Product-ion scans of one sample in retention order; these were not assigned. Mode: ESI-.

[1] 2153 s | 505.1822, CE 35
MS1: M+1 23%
252.056 / 100; 253.098 / 85; 315.203 / 2; 459.935 / 3; 462.321 / 4

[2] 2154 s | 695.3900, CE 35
198.121 / 2; 224.055 / 2; 228.197 / 3; 242.221 / 100; 243.304 / 2; 280.295 / 14; 281.280 / 3; 324.317 / 61; 341.355 / 27; 353.337 / 12; 370.352 / 15; 452.373 / 11; 470.453 / 4; 478.376 / 11; 483.522 / 16; 509.457 / 3; 538.324 / 5; 566.469 / 21; 624.423 / 3; 651.420 / 4; 677.493 / 9; 678.418 / 6

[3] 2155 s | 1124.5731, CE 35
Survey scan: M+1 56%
719.491 / 5; 1088.530 / 13; 1089.556 / 5; 1106.541 / 100; 1107.566 / 38

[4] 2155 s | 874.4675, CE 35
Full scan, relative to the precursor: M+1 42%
485.367 / 3; 503.398 / 14; 504.495 / 3; 571.419 / 2; 614.429 / 4; 632.446 / 3; 745.522 / 100; 746.509 / 37

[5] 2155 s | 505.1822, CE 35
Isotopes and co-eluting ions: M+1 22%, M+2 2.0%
252.072 / 100; 253.068 / 80; 459.987 / 5; 462.460 / 4

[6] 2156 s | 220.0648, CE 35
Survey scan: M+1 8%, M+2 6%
128.065 / 42; 129.043 / 3; 148.081 / 7; 172.019 / 100; 176.092 / 20; 189.130 / 2

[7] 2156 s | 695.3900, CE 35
224.188 / 3; 228.186 / 3; 242.180 / 100; 280.286 / 15; 324.210 / 77; 341.268 / 27; 342.220 / 2; 353.231 / 17; 370.303 / 15; 442.247 / 2; 452.224 / 22; 469.341 / 4; 470.325 / 7; 478.358 / 8; 483.413 / 25; 509.500 / 5; 538.376 / 8; 566.406 / 27; 580.456 / 5; 624.708 / 4; 633.371 / 3; 651.239 / 3; 677.522 / 16; 678.510 / 7

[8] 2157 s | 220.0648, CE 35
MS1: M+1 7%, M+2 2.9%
127.970 / 40; 129.056 / 3; 148.048 / 8; 171.987 / 100; 176.032 / 19

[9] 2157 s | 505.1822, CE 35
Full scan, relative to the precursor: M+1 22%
208.114 / 3; 252.101 / 100; 253.175 / 86; 376.304 / 2; 460.223 / 3; 462.426 / 3

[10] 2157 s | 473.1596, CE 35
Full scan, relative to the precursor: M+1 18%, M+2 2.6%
220.095 / 100; 252.127 / 63; 429.517 / 3; 455.300 / 4

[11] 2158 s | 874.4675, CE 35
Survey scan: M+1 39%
485.395 / 3; 503.398 / 14; 504.500 / 4; 614.468 / 4; 632.512 / 3; 745.500 / 100; 746.550 / 39

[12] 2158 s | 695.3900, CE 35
198.085 / 3; 224.213 / 4; 228.094 / 3; 242.208 / 100; 280.214 / 14; 281.329 / 2; 324.201 / 70; 325.317 / 3; 341.343 / 23; 342.338 / 2; 353.342 / 20; 370.332 / 12; 442.192 / 2; 452.366 / 16; 470.189 / 2; 478.467 / 6; 483.414 / 23; 509.560 / 5; 538.522 / 6; 549.383 / 3; 566.513 / 25; 580.485 / 3; 624.548 / 3; 677.412 / 10; 678.451 / 10

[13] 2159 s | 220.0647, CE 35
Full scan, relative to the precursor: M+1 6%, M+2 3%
128.012 / 38; 129.055 / 3; 148.081 / 7; 172.107 / 100; 175.959 / 18

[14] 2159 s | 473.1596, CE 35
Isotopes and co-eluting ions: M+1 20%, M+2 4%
220.022 / 100; 252.148 / 77; 340.393 / 2; 343.694 / 2; 429.450 / 3; 454.247 / 3; 455.288 / 3

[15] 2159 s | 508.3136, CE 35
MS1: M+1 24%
195.145 / 9; 211.080 / 82; 393.425 / 2; 464.447 / 100

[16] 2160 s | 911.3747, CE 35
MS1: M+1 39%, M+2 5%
557.291 / 8; 571.357 / 3; 601.296 / 14; 633.433 / 6; 655.387 / 3; 667.327 / 2; 699.291 / 10; 731.420 / 4; 765.433 / 3; 795.325 / 6; 796.423 / 3; 797.324 / 3; 801.483 / 9; 815.426 / 4; 827.383 / 3; 833.395 / 8; 837.436 / 4; 843.523 / 4; 845.477 / 100; 847.299 / 6; 859.429 / 4; 867.487 / 38; 877.392 / 81; 881.427 / 41; 889.196 / 8; 892.803 / 3; 893.473 / 6; 894.393 / 5

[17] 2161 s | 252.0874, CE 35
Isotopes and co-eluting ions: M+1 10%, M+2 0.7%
87.943 / 19; 118.948 / 17; 145.987 / 14; 163.035 / 12; 180.002 / 17; 208.057 / 100; 234.120 / 2

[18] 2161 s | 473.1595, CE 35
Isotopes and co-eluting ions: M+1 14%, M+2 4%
172.075 / 2; 220.006 / 100; 252.160 / 78; 428.887 / 3; 455.207 / 5

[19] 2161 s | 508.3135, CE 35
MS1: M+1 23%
195.028 / 10; 211.086 / 84; 464.488 / 100

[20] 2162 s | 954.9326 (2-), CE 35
290.044 / 6; 787.512 / 100; 790.056 / 3; 800.447 / 2; 809.460 / 99; 810.088 / 8; 849.937 / 5; 858.122 / 3; 901.562 / 2; 911.071 / 5; 924.034 / 11; 924.683 / 3; 933.012 / 14; 1328.645 / 15; 1409.129 / 3; 1619.623 / 68; 1620.397 / 6

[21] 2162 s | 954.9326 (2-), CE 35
290.200 / 6; 787.695 / 100; 809.634 / 84; 849.937 / 5; 911.013 / 4; 911.704 / 3; 924.222 / 15; 933.013 / 12; 933.660 / 4; 1328.596 / 6; 1329.726 / 3; 1409.558 / 5; 1410.478 / 4; 1619.668 / 52; 1620.787 / 31

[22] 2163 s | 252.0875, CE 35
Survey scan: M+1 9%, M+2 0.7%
87.926 / 20; 118.986 / 16; 146.005 / 18; 163.040 / 10; 180.086 / 15; 208.122 / 100; 234.130 / 3

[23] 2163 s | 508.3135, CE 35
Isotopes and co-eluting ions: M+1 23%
193.131 / 3; 195.097 / 11; 211.074 / 84; 393.365 / 3; 464.423 / 100

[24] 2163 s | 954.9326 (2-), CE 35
290.159 / 6; 787.416 / 100; 809.469 / 68; 849.908 / 5; 910.978 / 3; 923.976 / 19; 932.974 / 12; 1328.608 / 9; 1409.482 / 9; 1619.654 / 64

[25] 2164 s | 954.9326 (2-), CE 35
290.180 / 5; 787.617 / 100; 809.602 / 80; 850.162 / 8; 910.952 / 4; 911.555 / 4; 924.228 / 12; 933.136 / 12; 1328.588 / 7; 1329.619 / 3; 1409.520 / 7; 1410.729 / 3; 1575.618 / 2; 1619.673 / 44; 1620.760 / 32

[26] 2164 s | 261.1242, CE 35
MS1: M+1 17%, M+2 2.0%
90.938 / 18; 114.000 / 100; 129.996 / 4; 131.039 / 2; 171.969 / 13; 200.133 / 5; 217.118 / 5; 242.174 / 4; 243.153 / 24

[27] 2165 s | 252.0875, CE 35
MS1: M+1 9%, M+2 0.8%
87.991 / 19; 118.997 / 19; 136.015 / 2; 145.970 / 16; 162.970 / 9; 179.981 / 20; 208.067 / 100; 234.075 / 2

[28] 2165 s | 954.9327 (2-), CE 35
290.203 / 5; 787.518 / 100; 800.432 / 3; 809.470 / 67; 849.888 / 6; 911.020 / 4; 924.091 / 17; 932.976 / 10; 1284.694 / 2; 1328.532 / 8; 1409.613 / 9; 1619.631 / 70; 1620.705 / 2

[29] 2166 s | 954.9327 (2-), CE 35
290.163 / 5; 787.678 / 100; 800.408 / 2; 809.637 / 67; 849.918 / 3; 850.537 / 4; 911.118 / 3; 924.189 / 14; 933.170 / 16; 1328.493 / 7; 1329.512 / 5; 1409.715 / 6; 1410.549 / 2; 1619.675 / 36; 1620.738 / 25

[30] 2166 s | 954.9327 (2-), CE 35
290.084 / 8; 787.717 / 100; 788.578 / 16; 809.693 / 81; 810.609 / 5; 850.178 / 7; 911.308 / 5; 924.291 / 16; 925.201 / 2; 933.244 / 15; 1328.624 / 5; 1329.692 / 4; 1409.565 / 5; 1410.758 / 4; 1619.702 / 39; 1620.665 / 36; 1621.668 / 13

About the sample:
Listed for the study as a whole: food metagenome, blank sample
Acquired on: LTQ-FT (Thermo Fisher Scientific)
Sample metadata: organism: food metagenome; food: Cheese (Parmesan)
Study: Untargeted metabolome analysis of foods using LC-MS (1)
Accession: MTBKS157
